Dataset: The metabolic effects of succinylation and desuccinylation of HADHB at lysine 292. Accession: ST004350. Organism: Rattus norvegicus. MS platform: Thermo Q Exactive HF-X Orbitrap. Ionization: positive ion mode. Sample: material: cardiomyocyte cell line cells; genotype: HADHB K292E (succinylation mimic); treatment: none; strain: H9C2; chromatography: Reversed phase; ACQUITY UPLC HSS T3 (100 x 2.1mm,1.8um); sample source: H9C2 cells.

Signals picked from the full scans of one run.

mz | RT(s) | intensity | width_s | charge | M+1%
83.0610 | 337 | 1.8e8 | 32 | - | -
112.0183 | 337 | 3.1e7 | 83 | - | -
87.0446 | 337 | 2.4e7 | 6 | 1 | 6
228.1494 | 337 | 2.3e7 | 4 | 1 | 11
205.1432 | 337 | 1.9e7 | 8 | 1 | 9
122.5473 | 337 | 8.5e6 | 112 | - | -
222.1697 | 337 | 8.4e6 | 7 | - | -
256.2638 | 337 | 8.2e6 | 8 | 1 | 20
227.1261 | 337 | 7.8e6 | 9 | 1 | 13
111.0207 | 337 | 7.7e7 | 81 | - | -
94.0457 | 337 | 9.6e6 | 215 | - | -
230.2482 | 339 | 3.2e7 | 10 | 1 | 15
156.9906 | 339 | 8.4e6 | 97 | - | -
362.3264 | 340 | 2.0e8 | 9 | 1 | 21
406.3516 | 340 | 4.0e7 | 8 | 1 | 28
384.3093 | 340 | 8.2e6 | 8 | 1 | 30
199.0014 | 340 | 1.3e7 | 74 | - | -
80.0500 | 341 | 1.3e7 | 21 | - | -
290.2691 | 341 | 1.2e7 | 11 | 1 | 20
343.2948 | 343 | 1.2e7 | 5 | 1 | 15
192.1382 | 343 | 1.3e7 | 5 | 1 | 11
166.1229 | 343 | 8.0e6 | 4 | - | -
83.0610 | 345 | 2.0e8 | 58 | 1 | 5
228.1955 | 346 | 2.8e8 | 6 | 1 | 14
250.1782 | 346 | 2.1e7 | 6 | 1 | 15
211.1695 | 346 | 1.5e7 | 6 | 1 | 14
229.1794 | 346 | 1.3e7 | 6 | 1 | 11
193.1587 | 346 | 1.2e7 | 5 | 1 | 10
95.0862 | 346 | 1.1e7 | 8 | 1 | 7
175.1483 | 346 | 9.2e6 | 6 | 1 | 14
109.1016 | 346 | 8.1e6 | 11 | 1 | 8
132.5314 | 349 | 8.8e6 | 72 | - | -
342.1906 | 351 | 1.3e7 | 4 | 1 | 19
145.0649 | 351 | 1.1e7 | 4 | - | -
216.1955 | 351 | 8.7e6 | 4 | - | -
158.1538 | 352 | 2.7e7 | 5 | 1 | 10
131.5338 | 352 | 2.1e7 | 74 | - | -
223.0639 | 353 | 3.3e8 | 4 | - | -
224.0635 | 353 | 5.6e7 | 4 | - | -
264.0905 | 353 | 3.5e7 | 4 | - | -
225.0605 | 353 | 3.2e7 | 4 | 1 | 11
248.0593 | 353 | 2.0e7 | 4 | 1 | 18
225.0424 | 353 | 1.6e7 | 4 | 1 | 13
250.0383 | 353 | 9.3e6 | 4 | - | -
288.2894 | 355 | 3.4e7 | 10 | 1 | 21
255.1597 | 356 | 1.4e7 | 4 | 1 | 17
292.2338 | 357 | 7.2e8 | 3 | 1 | 21
291.2282 | 357 | 5.5e7 | 4 | - | -
333.2603 | 357 | 2.7e7 | 3 | 1 | 24
172.1697 | 358 | 8.1e6 | 4 | - | -
91.8464 | 358 | 1.0e7 | 4 | - | -
789.6112 | 358 | 8.8e6 | 4 | 1 | 60
359.2876 | 359 | 7.5e8 | 6 | 1 | 34
377.2974 | 359 | 6.7e8 | 6 | 1 | 37
825.6341 | 359 | 4.5e8 | 4 | 1 | 73
430.3459 | 359 | 2.5e8 | 6 | 1 | 34
358.2810 | 359 | 2.1e8 | 6 | - | -
842.6630 | 359 | 1.1e8 | 4 | 1 | 68
395.3085 | 359 | 5.5e7 | 6 | 1 | 38
807.6237 | 359 | 4.3e7 | 4 | 1 | 74
342.1905 | 359 | 2.7e7 | 4 | 1 | 21
145.0648 | 359 | 2.5e7 | 4 | 1 | 8
376.2923 | 359 | 2.0e7 | 6 | - | -
341.2786 | 359 | 1.8e7 | 6 | 1 | 34
91.7350 | 359 | 1.3e7 | 4 | - | -
80.0501 | 359 | 1.3e7 | 15 | - | -
824.6279 | 359 | 1.3e7 | 4 | - | -
847.6070 | 359 | 9.2e6 | 4 | 1 | 69
172.1697 | 367 | 2.8e7 | 5 | 1 | 10
297.1324 | 371 | 3.4e7 | 7 | 1 | 17
402.2411 | 371 | 9.1e6 | 5 | 1 | 31
302.3063 | 372 | 3.4e7 | 8 | 1 | 20
415.2123 | 372 | 2.7e7 | 4 | 1 | 26
235.1696 | 372 | 1.3e7 | 5 | 1 | 18
253.1806 | 372 | 1.1e7 | 5 | 1 | 19
372.2428 | 374 | 1.2e7 | 7 | 1 | 35
140.0110 | 376 | 1.2e7 | 8 | - | -
327.0081 | 377 | 2.7e7 | 6 | 1 | 12
436.2277 | 377 | 2.0e7 | 5 | 1 | 30
98.9845 | 377 | 1.5e7 | 8 | - | -
331.0022 | 378 | 9.2e6 | 6 | - | -
133.0650 | 380 | 1.5e7 | 7 | 1 | 11
80.0501 | 380 | 1.2e7 | 38 | 1 | 8
310.1642 | 381 | 1.8e8 | 5 | 1 | 17
282.2792 | 381 | 3.8e7 | 6 | 1 | 19
300.2890 | 381 | 3.3e7 | 6 | 1 | 22
431.2053 | 381 | 1.8e7 | 6 | 1 | 27
466.3294 | 381 | 1.0e7 | 43 | - | -
178.1232 | 381 | 9.4e6 | 5 | - | -
203.1067 | 381 | 9.3e6 | 5 | - | -
293.1375 | 382 | 3.8e8 | 6 | 1 | 19
145.0649 | 382 | 2.7e8 | 6 | 1 | 10
468.3090 | 382 | 5.7e7 | 6 | 1 | 26
163.0751 | 382 | 5.5e7 | 6 | 1 | 10
205.1226 | 382 | 3.0e7 | 5 | 1 | 14
315.1193 | 382 | 2.1e7 | 6 | 1 | 19
331.0930 | 382 | 9.3e6 | 6 | 1 | 21
233.1177 | 383 | 5.7e7 | 5 | 1 | 16
205.0864 | 383 | 4.4e7 | 6 | 1 | 12
375.3303 | 383 | 3.4e7 | 5 | 1 | 24
460.2704 | 383 | 2.4e7 | 6 | 1 | 34
415.2123 | 384 | 6.2e8 | 6 | 1 | 27
119.0857 | 384 | 9.4e7 | 6 | 1 | 11
135.0803 | 384 | 5.5e7 | 6 | 1 | 11
281.1375 | 384 | 3.4e7 | 6 | 1 | 15
531.2737 | 384 | 2.4e7 | 4 | 1 | 34
437.1928 | 384 | 2.3e7 | 6 | 1 | 30
91.0546 | 384 | 2.2e7 | 6 | 1 | 11
453.1659 | 384 | 1.4e7 | 5 | 1 | 23
107.0857 | 384 | 1.3e7 | 7 | 1 | 13
299.1491 | 384 | 1.0e7 | 6 | - | -
118.0653 | 384 | 8.9e6 | 7 | - | -
105.0703 | 384 | 8.1e6 | 10 | - | -
316.3205 | 384 | 2.4e7 | 7 | 1 | 17
846.4440 | 384 | 1.9e7 | 5 | 1 | 56
256.2263 | 384 | 1.0e7 | 7 | 1 | 21
768.5559 | 384 | 9.8e6 | 25 | - | -
432.2388 | 385 | 1.5e8 | 6 | 1 | 28
500.2759 | 385 | 3.0e7 | 9 | 1 | 32
542.3215 | 386 | 1.0e7 | 7 | 1 | 37
180.1384 | 387 | 1.7e8 | 5 | 1 | 13
209.1905 | 387 | 4.4e7 | 5 | 1 | 13
191.1797 | 387 | 2.1e7 | 6 | 1 | 10
250.2165 | 387 | 1.6e7 | 5 | 1 | 16
525.3750 | 387 | 1.0e7 | 34 | - | -
135.1171 | 387 | 8.5e6 | 6 | - | -
302.3058 | 387 | 1.1e7 | 7 | 1 | 21
304.2994 | 389 | 3.6e7 | 6 | 1 | 25
253.1614 | 389 | 1.2e7 | 5 | 1 | 18
524.3685 | 390 | 2.9e7 | 37 | - | -
524.2995 | 390 | 1.3e7 | 34 | 1 | 29
233.1176 | 390 | 9.9e8 | 6 | 1 | 16
452.2778 | 390 | 1.2e7 | 7 | 1 | 29
191.1063 | 390 | 8.6e6 | 4 | - | -
368.2994 | 390 | 8.3e6 | 5 | 1 | 24
244.2269 | 391 | 4.8e7 | 5 | 1 | 16
494.3235 | 392 | 1.1e8 | 8 | 1 | 28
689.5619 | 393 | 1.1e7 | 33 | - | -
750.5465 | 393 | 2.6e7 | 46 | 1 | 52
752.5604 | 394 | 1.6e7 | 46 | - | -
389.3440 | 394 | 1.2e7 | 5 | 1 | 27
725.5275 | 394 | 9.1e6 | 43 | - | -
702.5544 | 394 | 8.2e6 | 19 | - | -
361.3028 | 395 | 2.2e8 | 5 | 1 | 40
360.2988 | 395 | 4.8e7 | 5 | - | -
482.3235 | 395 | 3.7e7 | 11 | 1 | 28
780.5513 | 395 | 1.1e7 | 39 | - | -
379.3155 | 396 | 1.5e7 | 5 | 1 | 37
793.6436 | 396 | 1.3e7 | 3 | - | -
526.2932 | 396 | 7.5e7 | 7 | 1 | 30
372.2927 | 396 | 2.2e7 | 23 | 1 | 25
724.5243 | 396 | 1.9e7 | 34 | - | -
330.3373 | 397 | 7.4e7 | 6 | 1 | 22
568.3373 | 397 | 2.0e7 | 5 | 1 | 33
720.5435 | 397 | 1.4e7 | 31 | - | -
756.5525 | 397 | 1.3e7 | 25 | 1 | 50
502.2941 | 398 | 1.3e8 | 8 | 1 | 30
438.3528 | 398 | 1.3e8 | 6 | 1 | 46
784.5853 | 398 | 3.7e7 | 25 | 1 | 49
705.5909 | 398 | 3.0e7 | 46 | - | -
808.5844 | 398 | 2.2e7 | 22 | 1 | 45
270.3145 | 398 | 1.5e7 | 24 | - | -
772.5846 | 398 | 1.4e7 | 26 | 1 | 51
478.2945 | 398 | 1.4e7 | 7 | 1 | 28
774.6048 | 398 | 1.2e7 | 24 | 1 | 48
702.5646 | 398 | 9.4e6 | 10 | - | -
420.3410 | 399 | 2.8e8 | 6 | 1 | 40
760.5799 | 399 | 2.3e8 | 25 | 1 | 46
732.5546 | 399 | 1.5e8 | 25 | 1 | 47
703.5731 | 399 | 1.2e8 | 46 | 1 | 45
758.5680 | 399 | 1.0e8 | 25 | 1 | 47
786.5948 | 399 | 9.4e7 | 40 | 1 | 52
520.3377 | 399 | 7.5e7 | 6 | 1 | 27
875.6927 | 399 | 7.2e7 | 5 | 1 | 87
419.3344 | 399 | 7.2e7 | 6 | - | -
734.5713 | 399 | 7.0e7 | 27 | 1 | 41
782.5716 | 399 | 4.5e7 | 24 | 1 | 44
544.3402 | 399 | 4.5e7 | 7 | 1 | 37
746.5606 | 399 | 3.6e7 | 25 | 1 | 43
810.5999 | 399 | 3.5e7 | 25 | 1 | 51
706.5352 | 399 | 3.1e7 | 38 | 1 | 44
718.5836 | 399 | 2.4e7 | 25 | 1 | 46
731.6097 | 399 | 2.0e7 | 51 | - | -
730.5326 | 399 | 1.6e7 | 25 | 1 | 44
345.3078 | 399 | 1.5e7 | 6 | 1 | 38
744.5893 | 399 | 1.2e7 | 19 | - | -
806.5643 | 399 | 1.2e7 | 33 | - | -
223.0639 | 399 | 8.8e6 | 5 | - | -
706.5970 | 401 | 9.3e6 | 33 | - | -
217.1594 | 402 | 1.5e8 | 4 | 1 | 18
200.2009 | 402 | 3.4e7 | 5 | 1 | 12
184.0729 | 402 | 1.2e7 | 41 | - | -
137.0961 | 402 | 1.1e7 | 4 | - | -
528.3089 | 402 | 6.5e7 | 7 | 1 | 29
298.3092 | 402 | 5.4e7 | 12 | 1 | 23
333.3354 | 402 | 4.0e7 | 16 | - | -
508.3419 | 402 | 1.9e7 | 5 | 1 | 27
280.2637 | 402 | 1.4e7 | 5 | 1 | 27
403.3605 | 404 | 4.7e9 | 7 | 1 | 25
100.8378 | 404 | 4.2e7 | 7 | - | -
